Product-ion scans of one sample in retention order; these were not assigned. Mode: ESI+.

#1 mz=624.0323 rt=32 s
data = [(622.0278,100),(540.0030,10),(477.9874,6),(558.0172,5),(475.9925,3),(455.9882,3),(541.0041,3),(624.0367,3),(393.9702,3),(331.9546,2)]

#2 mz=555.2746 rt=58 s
data = [(309.1797,100),(357.2014,37),(307.1656,31),(355.1838,29),(358.2031,19),(310.1830,18),(196.0933,16),(375.2101,15),(339.1895,15),(230.1389,12)]

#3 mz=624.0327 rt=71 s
data = [(622.0292,100),(540.0059,14),(477.9881,6),(558.0170,4),(413.9769,4),(475.9940,3),(624.0309,3),(455.9864,3),(415.9714,2),(393.9682,2)]

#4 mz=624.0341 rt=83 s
data = [(622.0296,100),(540.0051,15),(477.9896,7),(558.0159,5),(475.9911,4),(393.9709,4),(331.9543,4),(455.9864,4),(624.0337,4),(413.9770,3)]

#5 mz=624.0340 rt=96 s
data = [(622.0294,100),(540.0055,14),(477.9875,5),(624.0331,5),(475.9924,4),(558.0155,3),(413.9760,3),(393.9696,3),(541.0073,3),(331.9537,3)]

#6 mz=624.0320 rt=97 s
data = [(622.0292,100),(540.0061,15),(477.9861,6),(558.0185,4),(393.9709,4),(475.9926,3),(624.0320,3),(455.9876,3),(331.9532,2),(413.9771,2)]

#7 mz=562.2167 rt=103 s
data = [(187.1077,100),(245.0776,21),(188.1119,20),(104.0506,17),(217.0811,17),(427.1550,16),(219.0811,15),(280.0932,14),(227.1747,12),(155.1460,12)]

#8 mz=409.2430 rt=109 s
data = [(215.1383,100),(312.1904,58),(230.1372,45),(212.1273,32),(213.1243,31),(129.1031,31),(313.1939,27),(120.0839,26),(201.1227,25),(323.1958,23)]

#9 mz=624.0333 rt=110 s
data = [(622.0292,100),(540.0051,11),(477.9886,4),(558.0166,4),(393.9687,3),(455.9868,3),(475.9913,3),(624.0321,2),(413.9771,2)]

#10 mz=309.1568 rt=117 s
data = [(275.0902,100),(225.0742,79),(181.0491,77),(129.0250,44),(231.0648,44),(151.0380,43),(173.0513,21),(260.0668,20),(146.0353,17),(276.0948,14)]

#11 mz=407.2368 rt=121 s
data = [(164.1062,100),(323.1944,80),(371.2165,66),(230.1393,58),(217.0794,33),(258.1292,32),(212.1265,29),(196.1352,29),(353.2089,25),(210.1142,19)]

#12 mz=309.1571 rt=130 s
data = [(275.0905,100),(181.0493,78),(225.0760,64),(129.0253,56),(231.0648,36),(151.0385,35),(173.0511,23),(276.0937,22),(260.0680,20),(242.0560,13)]

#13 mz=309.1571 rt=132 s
data = [(275.0904,100),(225.0753,85),(181.0492,78),(129.0255,55),(231.0646,41),(151.0383,27),(173.0512,24),(260.0672,23),(276.0939,13),(242.0565,12)]

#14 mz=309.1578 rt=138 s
data = [(275.0908,100),(181.0491,90),(225.0752,79),(129.0256,61),(231.0654,48),(151.0382,29),(260.0667,25),(173.0513,22),(276.0940,13),(242.0565,12)]

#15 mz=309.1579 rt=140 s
data = [(275.0914,100),(225.0756,87),(181.0491,85),(129.0255,54),(231.0646,40),(151.0382,27),(260.0673,23),(173.0514,22),(276.0937,18),(188.0462,12)]

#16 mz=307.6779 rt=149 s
data = [(275.0903,100),(225.0753,80),(181.0488,77),(129.0256,41),(231.0644,40),(151.0383,27),(173.0510,19),(260.0667,18),(276.0939,13),(242.0568,10)]

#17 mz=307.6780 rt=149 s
data = [(275.0908,100),(181.0489,96),(225.0754,86),(129.0254,63),(231.0643,39),(151.0387,30),(173.0514,25),(260.0686,25),(276.0940,16),(226.0774,14)]

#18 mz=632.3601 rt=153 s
data = [(632.3591,100),(512.3192,24),(239.1521,23),(470.3096,20),(229.1527,19),(596.3445,17),(397.2511,15),(614.3433,14),(271.1440,14),(597.3360,14)]

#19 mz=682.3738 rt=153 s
data = [(682.3765,100),(466.2637,86),(169.0948,79),(141.1008,69),(266.1527,69),(611.3415,48),(448.2527,41),(300.1490,38),(199.1118,33),(622.0275,33)]

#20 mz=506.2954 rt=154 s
data = [(213.1233,100),(506.2984,44),(294.1820,36),(312.1919,27),(195.1109,25),(126.0534,23),(215.1381,21),(98.0603,19),(409.2464,17),(226.1187,14)]

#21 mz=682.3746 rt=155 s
data = [(169.0962,100),(466.2633,81),(141.1019,52),(682.3768,46),(217.1169,44),(266.1498,41),(467.2702,36),(422.2327,34),(622.0231,31),(448.2557,27)]

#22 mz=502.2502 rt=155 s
data = [(217.1173,100),(286.1384,65),(387.1871,64),(116.0703,61),(229.1502,49),(173.1280,46),(213.1229,43),(272.1586,43),(220.1192,41),(149.0641,38)]

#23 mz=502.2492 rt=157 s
data = [(217.1172,100),(116.0700,84),(173.1265,84),(215.1403,83),(286.1384,73),(312.1848,54),(272.1550,52),(387.1859,51),(195.1116,49),(182.0975,45)]

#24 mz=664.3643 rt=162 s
data = [(371.1915,100),(664.3651,84),(274.1403,36),(294.1785,22),(391.2364,22),(372.1962,17),(195.1145,16),(614.3541,14),(270.1172,13),(200.1073,12)]

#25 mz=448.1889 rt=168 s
data = [(418.6518,100),(245.0796,44),(148.0604,43),(220.1185,42),(419.1543,36),(181.0482,25),(120.0796,22),(201.1232,22),(382.1714,21),(448.1925,20)]

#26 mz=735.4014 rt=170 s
data = [(371.1913,100),(372.1938,28),(266.1483,23),(735.4013,22),(365.2172,16),(337.2213,14),(274.1381,14),(169.0969,12),(294.1826,10),(141.1027,8)]

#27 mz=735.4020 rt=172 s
data = [(371.1919,100),(372.1943,24),(735.4045,21),(274.1404,18),(337.2204,15),(266.1501,14),(169.0969,10),(365.2183,10),(267.1525,8),(141.1025,7)]

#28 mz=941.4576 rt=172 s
data = [(611.3400,100),(725.3427,38),(395.2291,31),(612.3435,24),(726.3488,20),(941.4551,17),(624.2971,16),(294.1803,14),(396.2357,11),(377.2191,10)]

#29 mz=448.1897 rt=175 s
data = [(418.6521,100),(148.0621,67),(220.1190,46),(419.1542,40),(225.0748,38),(195.0660,25),(202.1065,24),(382.1697,18),(181.0493,17),(383.1116,15)]

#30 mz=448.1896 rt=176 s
data = [(418.6528,100),(148.0611,91),(220.1191,60),(225.0756,51),(419.1554,40),(382.1716,38),(202.1077,32),(181.0490,29),(160.0616,23),(448.1880,16)]

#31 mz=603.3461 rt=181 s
data = [(357.1801,100),(213.1225,99),(391.2339,88),(506.2951,86),(603.3486,57),(195.1119,47),(126.0543,43),(294.1780,42),(405.1998,38),(363.2351,27)]

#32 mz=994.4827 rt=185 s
data = [(371.1929,100),(664.3668,28),(294.1817,19),(372.1958,18),(624.3005,15),(994.4828,10),(665.3651,9),(625.2969,9),(373.1906,6),(486.2278,6)]

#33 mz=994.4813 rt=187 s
data = [(371.1895,100),(372.1941,35),(664.3668,31),(294.1805,24),(994.4830,23),(624.2969,14),(665.3692,12),(204.0787,11),(145.0517,6),(625.3004,6)]

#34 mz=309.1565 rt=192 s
data = [(129.0253,100),(151.0386,78),(173.0517,63),(275.0898,25),(274.0467,19),(145.0276,13),(177.0537,12),(181.0507,10),(231.0635,10),(251.0919,10)]

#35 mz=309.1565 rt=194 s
data = [(129.0257,100),(151.0385,73),(173.0520,48),(274.0461,15),(225.0771,14),(275.0903,13),(203.0899,11),(259.0231,11),(181.0493,11),(275.0523,10)]

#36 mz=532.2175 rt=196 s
data = [(473.1435,100),(474.1466,33),(275.0905,13),(532.2170,10),(297.1100,8),(265.0867,8),(475.1515,7),(325.1066,7),(293.0803,6),(342.1089,5)]

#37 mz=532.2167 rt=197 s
data = [(473.1435,100),(474.1457,29),(275.0907,18),(297.1106,9),(532.2174,8),(265.0839,8),(325.1058,7),(293.0797,7),(475.1469,6),(342.1082,6)]

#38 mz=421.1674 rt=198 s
data = [(421.1669,100),(363.1617,56),(129.1002,9),(364.1657,7),(169.1331,7),(183.1472,6),(305.1554,6),(217.1325,4),(211.1482,4),(169.0955,4)]

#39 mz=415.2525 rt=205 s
data = [(202.1067,100),(159.1094,100),(173.1259,67),(163.0402,63),(201.1215,59),(110.0711,57),(129.1024,56),(133.0882,54),(216.1221,51),(161.1285,50)]

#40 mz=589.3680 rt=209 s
data = [(213.1244,100),(382.1701,100),(201.1244,84),(215.1406,79),(110.0725,76),(143.1196,61),(136.0775,50),(171.1106,45),(230.1190,45),(259.0958,44)]

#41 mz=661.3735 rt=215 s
data = [(213.1599,100),(201.1214,90),(185.1641,70),(429.2316,63),(330.1644,62),(217.0797,56),(448.2554,43),(252.1333,40),(173.0901,39),(155.0815,37)]

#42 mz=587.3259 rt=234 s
data = [(585.2869,100),(133.0861,54),(120.0816,46),(229.1528,37),(201.1241,31),(230.0790,30),(169.0991,26),(185.1621,26),(136.0751,25),(195.1184,25)]

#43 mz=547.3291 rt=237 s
data = [(201.1204,100),(199.1772,95),(215.1364,94),(244.1642,85),(120.0808,68),(226.1198,64),(490.2583,63),(129.1005,56),(229.1177,56),(136.0772,51)]

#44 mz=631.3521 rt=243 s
data = [(629.3107,100),(133.0845,38),(177.0549,34),(120.0796,26),(129.1009,26),(155.0707,21),(204.0981,20),(576.2755,20),(339.1686,17),(175.0928,16)]

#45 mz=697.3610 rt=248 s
data = [(697.3607,100),(187.1053,1),(129.1024,1),(229.1579,1),(215.1385,1),(136.0726,1),(271.1090,1),(342.2043,1),(694.2707,1),(254.1330,1)]

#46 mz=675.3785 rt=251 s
data = [(673.3384,100),(229.1530,38),(201.1202,28),(133.0846,25),(263.1394,24),(187.1086,19),(129.1009,15),(331.1273,14),(303.1527,12),(159.0897,12)]

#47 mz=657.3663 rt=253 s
data = [(657.3654,100),(180.1032,8),(226.1172,6),(167.1139,5),(201.0900,5),(654.3381,5),(120.0817,5),(147.0754,4),(283.1410,4),(197.1269,4)]

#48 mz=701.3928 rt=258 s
data = [(701.3926,100),(698.3624,2),(229.1554,2),(699.3679,2),(129.1019,2),(107.0496,1),(260.1600,1),(162.0578,1),(202.1249,1),(120.0784,1)]

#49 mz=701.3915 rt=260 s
data = [(701.3912,100),(162.0549,19),(208.0597,18),(190.0485,11),(174.0554,10),(698.3639,7),(180.1026,7),(134.0909,7),(120.0789,6),(682.2907,6)]

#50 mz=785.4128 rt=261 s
data = [(785.4135,100),(229.1532,2),(133.0857,1),(215.1369,1),(267.1702,1),(765.4333,1),(99.0444,1),(138.0534,1),(136.0775,1),(766.4452,1)]

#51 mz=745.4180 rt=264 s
data = [(745.4186,100),(303.1713,5),(229.1531,4),(227.0993,3),(245.1113,3),(327.1736,3),(255.1505,3),(512.2648,3),(394.1565,3),(441.2357,3)]

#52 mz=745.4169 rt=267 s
data = [(745.4166,100),(120.0801,10),(303.1701,10),(143.1172,9),(245.1136,9),(348.1135,9),(366.0646,9),(174.0541,9),(379.1695,8),(136.0754,8)]

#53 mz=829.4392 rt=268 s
data = [(829.4391,100),(177.1079,2),(133.0849,2),(136.0755,1),(199.0912,1),(134.0887,1),(826.5170,1),(214.1146,1),(169.0596,1),(215.1340,1)]

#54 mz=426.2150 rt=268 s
data = [(180.1015,100),(181.1048,15),(426.2130,12),(303.1682,12),(130.0653,9),(124.0752,9),(222.0908,8),(248.1052,5),(163.0382,4),(107.0498,4)]

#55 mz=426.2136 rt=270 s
data = [(180.1014,100),(181.1041,19),(303.1681,15),(124.0759,10),(130.0636,9),(222.0893,8),(138.0906,3),(163.0397,3),(426.2132,3),(212.0722,3)]

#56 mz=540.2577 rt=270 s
data = [(195.0651,100),(193.0859,44),(540.2595,17),(196.0680,16),(107.0486,13),(252.1603,11),(180.1011,6),(147.0438,5),(120.0798,5),(215.1380,3)]

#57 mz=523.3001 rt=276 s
data = [(180.1016,100),(220.1176,52),(129.1010,49),(177.0547,46),(303.1690,44),(181.1026,41),(145.0282,28),(136.0744,26),(133.0841,21),(287.1458,21)]

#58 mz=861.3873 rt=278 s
data = [(861.3832,100),(120.0798,32),(136.0738,23),(850.8661,23),(204.0829,21),(130.0641,20),(699.9067,18),(190.0485,16),(143.1162,16),(129.1026,16)]

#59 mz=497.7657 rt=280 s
data = [(129.1016,100),(120.0811,67),(180.1008,66),(276.1721,51),(165.0925,48),(229.1549,34),(219.1501,33),(217.0807,30),(245.0755,28),(110.0723,24)]

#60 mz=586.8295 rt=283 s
data = [(215.1381,100),(187.1446,77),(243.1314,66),(133.0860,59),(305.1558,58),(229.1195,58),(177.1115,56),(394.2081,52),(180.0995,50),(155.0703,50)]

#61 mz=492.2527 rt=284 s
data = [(492.2534,100),(180.1004,19),(110.0705,16),(147.0422,15),(129.1008,15),(177.0538,14),(120.0806,14),(248.1042,12),(474.2351,10),(159.0911,10)]

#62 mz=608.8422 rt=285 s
data = [(343.1639,100),(344.1682,31),(607.3109,26),(133.0850,26),(437.2352,22),(349.1790,15),(177.1122,14),(261.1307,12),(305.1551,11),(217.1049,11)]

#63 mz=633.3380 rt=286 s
data = [(633.3344,100),(630.8323,20),(630.3279,17),(261.1282,14),(177.1114,12),(437.2328,12),(133.0855,11),(136.0764,11),(349.1862,11),(131.0664,9)]

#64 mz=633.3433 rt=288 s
data = [(633.3387,100),(133.0857,25),(630.3317,24),(630.8293,23),(177.1122,12),(166.0896,11),(631.3270,11),(261.1288,9),(437.2334,9),(243.1214,8)]

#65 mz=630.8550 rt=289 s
data = [(133.0859,100),(177.1117,84),(393.2100,48),(437.2370,39),(261.1294,39),(349.1790,36),(305.1548,31),(243.1205,30),(156.0768,30),(173.0775,29)]

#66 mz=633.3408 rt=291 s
data = [(633.3384,100),(630.8297,25),(630.3318,25),(437.2363,10),(631.3348,9),(133.0853,9),(177.1097,6),(393.2054,6),(305.1578,5),(349.1828,4)]

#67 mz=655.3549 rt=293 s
data = [(655.3516,100),(652.3400,20),(652.8413,16),(133.0849,9),(653.3478,9),(393.2068,7),(437.2334,6),(261.1310,5),(481.2601,5),(653.8421,4)]

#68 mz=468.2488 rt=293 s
data = [(344.1726,100),(285.1590,23),(345.1753,22),(343.1651,19),(468.2490,12),(271.1425,6),(466.2907,5),(147.0432,4),(110.0703,4),(346.1769,4)]

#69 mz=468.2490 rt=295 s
data = [(344.1720,100),(345.1759,23),(343.1664,21),(285.1605,18),(147.0436,16),(465.2001,15),(320.1972,11),(468.2498,9),(466.2904,8),(466.2036,7)]

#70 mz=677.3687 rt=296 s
data = [(677.3639,100),(674.3563,22),(674.8573,14),(133.0855,11),(675.3607,9),(177.1116,6),(481.2627,6),(437.2350,5),(349.1836,4),(261.1307,4)]

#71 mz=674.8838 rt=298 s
data = [(133.0850,100),(177.1121,77),(481.2646,39),(287.1496,37),(349.1861,31),(305.1544,31),(199.0959,31),(137.0594,25),(437.2351,22),(393.2086,22)]

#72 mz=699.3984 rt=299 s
data = [(696.3691,100),(133.0859,78),(696.8714,70),(697.3712,58),(177.1116,41),(437.2366,37),(217.1049,32),(481.2609,29),(525.2872,26),(349.1841,24)]

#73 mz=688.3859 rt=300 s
data = [(133.0857,100),(393.2095,79),(437.2372,74),(349.1837,62),(525.2866,62),(261.1317,53),(481.2618,43),(177.1111,38),(482.2682,33),(217.1028,32)]

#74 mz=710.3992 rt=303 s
data = [(133.0864,100),(437.2346,91),(177.1125,83),(481.2598,67),(305.1552,65),(569.3135,62),(393.2106,58),(261.1291,51),(349.1811,50),(525.2888,50)]

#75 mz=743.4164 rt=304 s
data = [(133.0854,100),(740.3970,69),(740.8956,61),(177.1122,60),(741.3992,45),(437.2362,44),(481.2621,24),(741.9000,22),(261.1338,21),(393.2081,19)]

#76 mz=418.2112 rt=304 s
data = [(294.1352,100),(188.0697,28),(107.0488,25),(295.1381,20),(261.1022,20),(130.0645,13),(249.1360,6),(189.0725,6),(146.0608,6),(235.1225,4)]

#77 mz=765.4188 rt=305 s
data = [(519.1964,100),(765.4169,69),(520.2011,25),(133.0859,20),(177.1118,11),(643.2751,10),(763.4144,9),(437.2364,9),(762.4095,9),(642.2637,9)]

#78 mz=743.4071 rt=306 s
data = [(743.4037,100),(740.3940,22),(133.0857,16),(740.8964,11),(741.3998,11),(481.2617,9),(393.2067,8),(177.1109,8),(349.1831,8),(437.2386,7)]

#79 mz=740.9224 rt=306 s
data = [(133.0860,100),(177.1108,94),(525.2878,72),(393.2099,69),(569.3137,69),(437.2350,52),(305.1565,50),(481.2615,49),(349.1830,43),(613.3369,30)]

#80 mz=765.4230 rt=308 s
data = [(765.4171,100),(519.1966,30),(133.0862,13),(762.4096,12),(762.9070,11),(177.1123,9),(520.2016,8),(763.4112,7),(349.1790,6),(525.2805,5)]

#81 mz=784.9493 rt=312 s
data = [(133.0862,100),(177.1121,35),(481.2629,30),(525.2865,26),(569.3105,23),(305.1576,21),(393.2095,21),(175.0945,19),(613.3348,16),(437.2341,16)]

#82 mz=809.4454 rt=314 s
data = [(809.4427,100),(133.0853,19),(177.1119,11),(437.2310,10),(481.2607,10),(806.4323,9),(569.3165,8),(806.9305,8),(525.2863,8),(393.2088,5)]

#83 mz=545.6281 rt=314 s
data = [(437.2312,100),(481.2566,84),(525.2880,81),(233.0685,74),(120.0833,64),(349.1837,55),(177.1107,53),(217.1019,51),(305.1546,51),(180.1025,50)]

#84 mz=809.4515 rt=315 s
data = [(809.4429,100),(133.0854,39),(177.1120,16),(806.4370,10),(349.1852,10),(481.2571,10),(806.9396,8),(221.1345,8),(525.2829,8),(463.1753,7)]

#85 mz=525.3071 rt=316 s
data = [(133.0844,100),(137.0594,43),(289.1120,36),(271.0917,35),(180.0985,33),(403.0998,32),(99.0426,30),(233.1658,29),(272.1007,29),(213.0891,25)]

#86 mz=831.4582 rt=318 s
data = [(831.4556,100),(133.0845,46),(303.1694,44),(180.1015,43),(177.1111,30),(828.4441,18),(569.3099,16),(481.2567,13),(181.1059,11),(828.9491,11)]

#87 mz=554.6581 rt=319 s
data = [(133.0856,100),(177.1117,42),(111.0437,24),(221.1385,24),(243.1167,23),(134.0867,23),(131.0718,23),(283.1737,21),(151.0706,19),(331.1740,19)]

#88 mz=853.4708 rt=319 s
data = [(853.4716,100),(133.0855,27),(481.2608,12),(569.3159,12),(177.1117,11),(613.3378,10),(393.2055,9),(525.2917,9),(180.0982,6),(851.4613,6)]

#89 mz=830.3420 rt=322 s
data = [(303.1700,100),(180.1019,87),(403.0959,18),(304.1723,16),(528.1791,14),(181.1042,13),(529.1838,7),(391.0962,5),(404.0992,4),(124.0755,3)]

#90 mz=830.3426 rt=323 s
data = [(180.1017,100),(303.1701,90),(304.1731,23),(403.0955,20),(528.1791,16),(181.1036,16),(124.0749,6),(391.0983,5),(404.1008,5),(529.1790,5)]

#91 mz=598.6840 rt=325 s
data = [(133.0850,100),(177.1125,57),(180.1025,30),(343.1570,28),(346.1720,27),(347.1680,24),(301.1083,24),(345.1740,22),(357.1729,21),(239.1491,21)]

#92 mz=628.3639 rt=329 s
data = [(177.1115,100),(133.0872,79),(155.0728,67),(180.1013,46),(343.1562,44),(570.3184,37),(239.1463,36),(221.1372,34),(142.9399,34),(303.1615,33)]

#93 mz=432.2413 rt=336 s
data = [(240.1052,100),(293.2103,61),(177.0535,60),(432.2409,43),(343.1637,40),(118.0840,38),(258.1174,35),(368.2194,29),(166.0836,29),(135.1179,27)]

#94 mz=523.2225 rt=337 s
data = [(294.1120,100),(400.1551,43),(236.1057,32),(401.1588,24),(234.0905,23),(108.0535,20),(107.0507,18),(120.0780,15),(188.0698,15),(343.1659,14)]

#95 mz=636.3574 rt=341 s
data = [(211.1427,100),(387.1901,67),(187.1444,54),(257.1481,45),(212.1482,32),(239.1365,29),(258.1801,27),(129.1000,27),(466.2293,26),(136.0732,24)]

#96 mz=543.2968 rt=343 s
data = [(421.2358,100),(419.2186,99),(418.2127,71),(297.1566,45),(271.1471,40),(337.2504,36),(110.0717,34),(343.1629,31),(147.0442,31),(416.0794,29)]

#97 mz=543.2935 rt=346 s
data = [(419.2162,100),(147.0439,53),(382.2119,43),(418.2113,42),(297.1601,39),(364.2009,35),(298.1656,32),(180.1017,30),(271.1435,28),(420.2222,25)]

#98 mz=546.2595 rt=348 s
data = [(147.0421,100),(204.0993,47),(364.1994,43),(134.0962,39),(382.2101,31),(419.2175,31),(166.0870,30),(235.1160,27),(297.1560,26),(130.0659,24)]

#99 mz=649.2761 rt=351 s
data = [(367.1154,100),(201.0520,42),(213.0543,34),(335.0871,29),(304.0750,24),(167.0696,24),(233.1243,23),(355.1224,23),(473.2228,21),(148.0733,20)]

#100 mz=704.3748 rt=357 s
data = [(343.1645,100),(591.3174,77),(577.2631,36),(344.1676,28),(592.3190,24),(466.2336,24),(452.1799,21),(578.2690,19),(467.2370,19),(702.3434,18)]

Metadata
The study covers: Homo sapiens, Rattus norvegicus
Mass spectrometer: maXis
Preparation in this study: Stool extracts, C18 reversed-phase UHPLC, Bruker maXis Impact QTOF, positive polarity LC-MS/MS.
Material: stool
Method: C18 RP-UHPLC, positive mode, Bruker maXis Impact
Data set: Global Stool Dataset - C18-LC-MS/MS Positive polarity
